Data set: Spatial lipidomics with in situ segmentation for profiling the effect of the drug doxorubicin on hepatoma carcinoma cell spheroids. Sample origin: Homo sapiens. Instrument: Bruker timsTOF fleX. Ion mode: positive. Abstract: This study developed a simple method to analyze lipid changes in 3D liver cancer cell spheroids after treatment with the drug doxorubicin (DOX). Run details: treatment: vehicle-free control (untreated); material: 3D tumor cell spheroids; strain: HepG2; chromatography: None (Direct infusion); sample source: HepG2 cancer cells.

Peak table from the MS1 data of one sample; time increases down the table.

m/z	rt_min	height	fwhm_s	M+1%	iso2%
333.014	7.16	7.5e3	0	20	-
433.233	7.16	4.9e3	0	35	-
381.813	7.16	2.6e4	0	-	-
495.708	7.16	2.1e4	0	-	-
610.609	7.16	9.7e3	0	-	-
364.810	7.16	9.5e3	0	-	-
246.806	7.16	8.1e3	0	-	-
494.716	7.16	7.7e3	0	-	-
360.701	7.16	7.6e3	0	-	-
250.916	7.16	5.2e3	0	12	-
283.056	7.16	9.0e3	0	26	-
395.111	7.17	1.1e4	1	12	4
184.070	7.17	2.3e4	1	-	-
273.035	7.19	1.2e4	0	17	-
496.715	7.19	1.3e4	0	8	-
382.820	7.19	1.1e4	0	9	-
381.813	7.19	7.6e3	0	-	-
495.708	7.19	4.8e3	0	-	-
782.556	7.20	9.5e3	2	50	-
756.541	7.21	5.9e3	2	45	-
395.111	7.22	5.7e3	1	-	-
728.510	7.23	5.8e3	2	41	25
760.574	7.23	1.9e4	0	43	18
273.035	7.23	1.5e4	0	15	-
732.544	7.23	1.4e4	0	43	-
706.528	7.23	1.2e4	1	44	9
734.559	7.23	9.2e3	0	40	9
786.590	7.23	6.5e3	0	52	-
758.558	7.23	5.8e3	0	44	-
788.604	7.23	5.7e3	0	45	14
754.526	7.24	5.8e3	2	-	-
808.572	7.24	5.0e3	1	51	-
395.111	7.25	1.1e4	1	16	4
283.059	7.25	5.6e3	1	30	-
261.084	7.25	5.2e3	1	11	-
283.065	7.25	5.2e3	1	-	-
361.967	7.26	1.2e4	1	37	-
357.972	7.26	6.1e3	1	32	20
344.964	7.26	5.0e3	1	19	-
375.983	7.26	4.8e3	0	22	8
433.233	7.26	5.9e3	1	36	11
361.967	7.29	1.3e4	0	39	7
433.233	7.29	8.6e3	0	30	-
344.964	7.29	5.0e3	0	25	6
333.014	7.29	7.7e3	0	18	-
250.915	7.29	5.5e3	0	-	-
357.972	7.29	4.8e3	0	25	22
395.111	7.30	8.1e3	1	14	4
333.014	7.30	7.7e3	1	15	-
381.813	7.30	2.2e4	0	-	-
495.707	7.30	1.6e4	0	-	-
360.701	7.30	1.1e4	0	-	-
246.806	7.30	8.0e3	1	-	-
494.716	7.30	5.7e3	0	-	-
364.810	7.30	5.6e3	0	11	-
610.610	7.30	4.7e3	0	-	-
366.104	7.30	8.5e3	1	-	-
283.057	7.31	8.0e3	1	24	-
357.972	7.31	5.0e3	1	-	-
457.013	7.31	4.8e3	0	13	-
760.575	7.31	1.7e4	1	46	-
732.544	7.31	1.1e4	1	45	-
786.591	7.31	8.7e3	1	49	-
758.559	7.31	5.8e3	1	44	-
273.036	7.32	1.1e4	0	-	-
496.715	7.32	1.0e4	0	-	-
382.820	7.32	8.9e3	0	-	-
273.035	7.33	7.6e3	0	18	-
381.813	7.33	6.4e3	1	-	-
273.035	7.34	1.1e4	0	16	-
756.541	7.36	6.3e3	1	41	-
754.526	7.36	6.3e3	2	44	-
728.511	7.36	5.3e3	1	46	-
782.557	7.36	1.1e4	1	47	28
706.529	7.36	9.5e3	1	-	-
734.559	7.36	9.4e3	1	44	11
273.035	7.37	1.0e4	0	19	-
732.544	7.38	1.0e4	1	44	-
786.590	7.38	6.6e3	1	43	-
761.578	7.38	6.3e3	1	-	-
758.559	7.38	4.7e3	1	49	-
457.013	7.38	5.0e3	0	-	-
273.035	7.39	8.8e3	1	-	-
184.070	7.39	2.6e4	0	5	-
395.111	7.40	1.0e4	1	13	3
283.065	7.40	5.0e3	1	-	-
357.973	7.41	9.2e3	0	31	16
375.983	7.41	5.3e3	0	31	9
247.085	7.41	5.1e3	1	-	-
361.967	7.41	1.6e4	2	39	7
433.233	7.41	7.9e3	0	35	9
344.964	7.41	5.5e3	1	-	-
333.014	7.43	9.5e3	1	-	-
273.035	7.43	2.5e4	1	15	-
361.967	7.43	1.0e4	1	-	-
381.813	7.43	2.6e4	0	-	-
250.916	7.43	6.6e3	0	-	-
357.973	7.44	5.6e3	2	-	-
381.813	7.44	2.5e4	0	-	-
246.806	7.44	8.7e3	0	-	-
250.915	7.44	5.0e3	0	-	-
366.104	7.46	1.1e4	0	-	-
395.111	7.46	9.9e3	0	13	-
273.035	7.47	1.0e4	0	18	-
760.575	7.47	1.6e4	1	52	-
732.544	7.47	1.3e4	1	43	-
706.528	7.47	8.7e3	1	44	11
786.590	7.47	6.3e3	1	-	-
496.715	7.48	1.7e4	0	-	-
382.820	7.48	1.3e4	0	-	-
381.813	7.48	6.6e3	0	-	-
495.708	7.48	4.9e3	1	-	-
273.035	7.48	8.1e3	0	16	-
382.820	7.49	6.3e3	1	12	-
782.557	7.49	8.6e3	3	42	26
496.715	7.50	9.3e3	0	-	-
273.035	7.50	6.9e3	1	21	-
734.559	7.50	6.2e3	3	38	10
754.526	7.52	5.4e3	2	45	-
395.111	7.54	1.2e4	1	-	-
283.065	7.54	5.1e3	1	-	-
261.084	7.54	5.1e3	1	12	7
433.233	7.55	5.6e3	0	33	-
361.967	7.55	1.4e4	0	37	-
357.973	7.55	7.9e3	0	27	-
247.084	7.55	6.3e3	0	21	-
333.014	7.55	5.9e3	0	14	-
375.983	7.55	4.7e3	0	-	-
361.967	7.56	1.7e4	1	35	7
344.965	7.56	7.4e3	1	20	9
250.916	7.57	4.9e3	1	-	-
395.111	7.57	8.9e3	1	13	-
357.973	7.58	4.6e3	2	-	-
433.233	7.58	6.8e3	1	29	-
361.967	7.58	1.5e4	1	-	-
381.813	7.58	2.5e4	0	-	-
495.708	7.58	2.1e4	0	-	-
364.810	7.58	8.8e3	0	-	-
610.610	7.58	8.6e3	0	-	-
494.716	7.58	7.7e3	0	-	-
246.806	7.58	6.3e3	0	-	-
360.701	7.58	5.2e3	0	-	-
250.916	7.58	4.8e3	0	-	-
337.823	7.58	4.7e3	0	18	-
283.056	7.59	9.5e3	1	29	-
333.014	7.59	8.2e3	1	17	-
274.039	7.59	6.9e3	1	-	-
610.610	7.59	5.1e3	1	-	-
360.701	7.59	6.4e3	1	-	-
246.806	7.59	6.3e3	1	-	-
457.013	7.60	5.6e3	0	-	-
760.575	7.61	1.9e4	1	45	15
732.544	7.61	1.6e4	1	45	-
786.590	7.61	9.2e3	1	46	-
758.560	7.61	8.0e3	1	46	-
273.035	7.61	1.4e4	1	19	-
706.529	7.61	1.0e4	1	44	9
361.967	7.61	5.2e3	1	-	-
395.111	7.62	7.4e3	1	15	4
283.066	7.62	5.0e3	0	10	-
496.715	7.63	8.7e3	0	-	-
734.559	7.63	6.8e3	1	40	11
728.511	7.63	4.9e3	1	-	-
783.560	7.63	4.8e3	1	59	24
782.557	7.64	9.1e3	1	-	-
756.541	7.64	5.9e3	1	40	-
754.526	7.64	5.3e3	1	48	-
496.715	7.64	1.4e4	0	8	-
382.820	7.64	9.7e3	0	9	-
381.813	7.64	5.9e3	0	-	-
495.707	7.64	4.7e3	0	-	-
496.715	7.67	1.9e4	1	9	-
495.708	7.67	7.4e3	1	-	-
382.820	7.67	2.2e4	1	9	-
760.575	7.67	1.5e4	1	46	-
381.813	7.67	1.3e4	1	-	-
732.544	7.67	1.1e4	1	45	-
360.701	7.67	8.2e3	1	-	-
786.590	7.67	6.1e3	1	55	-
457.014	7.67	6.0e3	0	15	-
246.806	7.67	6.0e3	1	-	-
758.559	7.67	5.1e3	1	51	-
273.035	7.68	2.6e4	0	15	-
361.967	7.68	5.8e3	0	-	-
395.111	7.68	1.3e4	1	-	-
283.065	7.68	7.2e3	1	-	-
261.084	7.69	5.4e3	1	14	7
495.708	7.70	2.2e4	0	-	-
494.716	7.70	7.4e3	1	-	-
433.233	7.70	6.3e3	2	37	13
250.915	7.70	5.0e3	1	10	-
361.967	7.70	2.3e4	1	36	6
360.701	7.70	8.3e3	1	-	-
344.964	7.70	8.3e3	1	17	-
246.806	7.70	8.2e3	1	-	-
364.810	7.70	7.6e3	1	9	-
610.610	7.70	7.6e3	1	-	-
357.973	7.70	1.0e4	1	26	15
375.983	7.70	5.2e3	1	26	9
333.014	7.72	1.1e4	1	17	4
